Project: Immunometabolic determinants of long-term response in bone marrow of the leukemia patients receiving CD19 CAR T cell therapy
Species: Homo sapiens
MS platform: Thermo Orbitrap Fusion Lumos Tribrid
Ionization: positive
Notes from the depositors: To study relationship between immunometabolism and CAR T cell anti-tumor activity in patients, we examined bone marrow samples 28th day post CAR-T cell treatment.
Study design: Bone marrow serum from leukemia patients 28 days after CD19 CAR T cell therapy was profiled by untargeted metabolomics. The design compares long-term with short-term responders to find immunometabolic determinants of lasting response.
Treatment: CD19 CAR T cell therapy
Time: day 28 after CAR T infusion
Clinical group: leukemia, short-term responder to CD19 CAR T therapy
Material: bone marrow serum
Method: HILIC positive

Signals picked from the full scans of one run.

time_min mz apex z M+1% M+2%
2.06 130.0863 1.9e5 - - -
2.07 146.0793 4.6e5 - - -
2.08 762.5915 1.8e5 - - -
2.09 298.0970 2.6e5 - - -
2.09 396.3469 1.8e5 - - -
2.09 370.2951 1.7e5 - - -
2.10 214.1437 1.9e5 - - -
2.10 464.1812 4.2e5 - - -
2.10 104.9923 2.5e5 - - -
2.10 186.9949 1.9e5 - - -
2.11 268.9986 2.6e5 - - -
2.11 267.0837 2.4e5 - - -
2.11 158.9640 2.0e5 - - -
2.12 250.0935 3.8e5 - - -
2.12 216.0769 2.5e5 - - -
2.13 147.0553 1.3e6 - - -
2.13 276.0979 8.9e5 - - -
2.13 148.0968 6.8e5 - - -
2.13 176.0900 5.3e5 - - -
2.13 256.3000 4.3e5 - - -
2.13 334.1397 3.3e5 - - -
2.13 161.0709 3.3e5 - - -
2.13 768.5889 2.2e5 - - -
2.14 251.1755 1.7e6 1 18 -
2.14 86.0600 8.7e5 - - -
2.14 178.2881 7.5e5 - - -
2.14 468.3892 1.7e5 - - -
2.15 124.0869 9.2e5 - - -
2.15 79.0416 5.1e5 - - -
2.15 485.2576 1.9e5 - - -
2.16 506.2745 1.8e5 - - -
2.17 83.0603 1.5e6 - - -
2.17 353.3242 1.8e5 - - -
2.17 230.1751 1.7e5 - - -
2.19 202.2165 4.4e5 - - -
2.19 229.1993 2.5e5 - - -
2.19 310.2013 1.9e5 - - -
2.20 147.0764 1.4e6 1 9 -
2.20 146.0811 6.9e5 - - -
2.20 129.0658 3.5e5 - - -
